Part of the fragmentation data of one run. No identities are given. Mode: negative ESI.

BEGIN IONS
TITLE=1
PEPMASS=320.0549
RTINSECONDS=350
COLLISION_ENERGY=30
82.962 7
150.994 1
166.985 4
167.981 6
210.004 2
227.007 3
227.995 2
228.006 8
320.058 100
END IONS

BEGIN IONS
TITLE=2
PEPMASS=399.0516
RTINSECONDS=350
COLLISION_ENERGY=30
94.982 2
125.025 3
152.982 4
182.994 3
188.973 3
220.955 9
225.018 2
246.977 4
279.003 3
317.053 100
339.015 4
339.033 4
355.008 5
END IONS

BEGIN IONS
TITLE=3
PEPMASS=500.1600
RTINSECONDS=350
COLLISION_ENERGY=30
59.013 8
114.056 5
130.086 10
158.043 100
229.128 13
256.129 21
317.057 31
319.064 8
END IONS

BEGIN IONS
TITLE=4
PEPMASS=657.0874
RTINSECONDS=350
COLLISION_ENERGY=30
317.053 100
613.305 4
639.325 8
639.364 8
END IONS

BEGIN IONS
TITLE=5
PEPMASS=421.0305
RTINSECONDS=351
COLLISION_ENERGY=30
59.014 13
94.984 18
128.032 45
128.046 13
152.987 28
157.028 5
164.068 24
198.952 11
204.966 27
216.966 17
225.004 45
246.990 18
256.095 36
275.106 19
284.979 13
322.859 7
339.033 14
385.149 37
387.996 37
403.006 45
403.047 23
421.026 100
END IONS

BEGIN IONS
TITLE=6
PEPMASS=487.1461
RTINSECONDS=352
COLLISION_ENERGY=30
141.017 7
145.013 9
175.041 3
211.042 3
229.052 9
243.115 5
265.067 2
265.082 3
337.086 9
337.104 9
487.145 100
END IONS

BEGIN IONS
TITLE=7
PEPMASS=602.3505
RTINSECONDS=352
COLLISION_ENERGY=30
554.321 1
554.357 2
558.311 3
572.337 16
572.382 1
584.336 3
602.355 100
END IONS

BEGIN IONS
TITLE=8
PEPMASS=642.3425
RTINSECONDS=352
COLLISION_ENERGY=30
314.180 1
429.213 1
527.325 4
598.322 1
624.322 4
624.347 2
640.314 1
642.348 100
END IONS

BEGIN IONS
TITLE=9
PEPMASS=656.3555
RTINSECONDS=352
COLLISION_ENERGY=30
638.361 74
642.349 6
656.363 100
END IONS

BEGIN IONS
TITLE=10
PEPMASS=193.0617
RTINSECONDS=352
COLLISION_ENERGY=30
157.900 95
174.903 100
END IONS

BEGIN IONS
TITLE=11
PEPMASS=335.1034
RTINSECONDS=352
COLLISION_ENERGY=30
188.942 100
228.932 73
294.902 33
294.920 25
END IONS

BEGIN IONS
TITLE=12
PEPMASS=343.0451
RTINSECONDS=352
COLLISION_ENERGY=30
283.264 100
END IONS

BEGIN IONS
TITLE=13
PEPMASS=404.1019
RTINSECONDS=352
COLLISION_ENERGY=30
61.988 100
END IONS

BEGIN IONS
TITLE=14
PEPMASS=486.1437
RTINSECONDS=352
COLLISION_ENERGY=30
61.987 50
451.254 58
451.270 19
486.141 100
END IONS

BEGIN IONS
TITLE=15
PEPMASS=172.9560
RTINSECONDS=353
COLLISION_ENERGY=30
76.969 3
136.937 100
154.947 7
END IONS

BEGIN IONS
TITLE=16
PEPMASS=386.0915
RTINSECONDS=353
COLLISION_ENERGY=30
61.989 100
END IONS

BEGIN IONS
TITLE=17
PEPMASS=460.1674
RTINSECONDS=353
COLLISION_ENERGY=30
59.018 17
74.026 32
118.052 100
141.011 17
188.947 20
238.083 57
END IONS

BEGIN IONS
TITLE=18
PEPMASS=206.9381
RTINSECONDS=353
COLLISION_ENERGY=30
56.999 6
59.985 29
82.974 42
100.972 100
122.963 69
END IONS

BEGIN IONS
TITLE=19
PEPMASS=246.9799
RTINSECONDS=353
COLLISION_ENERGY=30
59.015 100
141.020 2
166.947 6
206.937 2
END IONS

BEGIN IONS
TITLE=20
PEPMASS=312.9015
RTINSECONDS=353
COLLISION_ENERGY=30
82.976 5
122.953 17
122.968 8
162.963 35
166.947 13
188.939 100
190.940 10
228.918 27
228.928 4
272.915 58
END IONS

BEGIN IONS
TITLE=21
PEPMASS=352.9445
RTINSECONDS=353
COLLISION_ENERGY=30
59.014 2
188.940 100
270.936 3
294.902 3
END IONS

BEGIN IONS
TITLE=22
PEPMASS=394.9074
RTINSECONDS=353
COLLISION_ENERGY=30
59.014 17
162.964 8
188.938 100
204.971 9
206.978 2
244.894 5
244.967 10
270.945 77
272.906 68
288.876 8
288.895 35
312.901 21
312.916 7
350.847 6
350.881 9
END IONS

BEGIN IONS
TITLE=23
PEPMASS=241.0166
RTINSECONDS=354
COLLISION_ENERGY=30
59.015 100
99.950 55
114.975 52
115.021 33
158.963 46
END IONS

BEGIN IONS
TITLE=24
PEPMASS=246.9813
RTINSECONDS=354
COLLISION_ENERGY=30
59.014 100
141.020 2
END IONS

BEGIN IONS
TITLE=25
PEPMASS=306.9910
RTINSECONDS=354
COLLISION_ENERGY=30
59.014 100
99.006 8
141.015 31
142.984 9
END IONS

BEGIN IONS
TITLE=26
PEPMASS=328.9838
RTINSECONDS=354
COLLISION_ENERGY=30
59.014 51
141.017 100
164.980 4
246.980 6
END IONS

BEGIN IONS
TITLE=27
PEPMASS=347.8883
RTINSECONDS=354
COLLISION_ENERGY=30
188.941 100
279.741 16
280.224 5
280.728 49
280.923 16
281.155 5
281.711 33
282.015 5
282.303 16
282.317 16
282.908 33
283.211 22
283.815 22
284.113 22
284.133 16
284.345 11
284.934 16
294.898 36
294.910 61
END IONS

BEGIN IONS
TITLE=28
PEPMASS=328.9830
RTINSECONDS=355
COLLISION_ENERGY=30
59.014 51
141.016 100
164.977 4
246.981 4
END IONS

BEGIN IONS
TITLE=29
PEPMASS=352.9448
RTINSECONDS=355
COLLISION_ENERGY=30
188.939 100
270.943 4
END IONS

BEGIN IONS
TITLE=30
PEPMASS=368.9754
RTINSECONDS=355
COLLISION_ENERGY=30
59.014 27
141.016 15
186.955 3
188.933 2
204.970 100
246.981 6
END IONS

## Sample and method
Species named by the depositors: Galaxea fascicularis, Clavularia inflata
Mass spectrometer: ABI Sciex 6600 TripleTOF
This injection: method: HILIC, negative mode; treatment: heat stress (33 °C); material: whole coral holobiont; time: 72 h; chromatography: HILIC; ACQUITY UPLC BEH Amide (100 x 2.1mm,1.7um)
Title: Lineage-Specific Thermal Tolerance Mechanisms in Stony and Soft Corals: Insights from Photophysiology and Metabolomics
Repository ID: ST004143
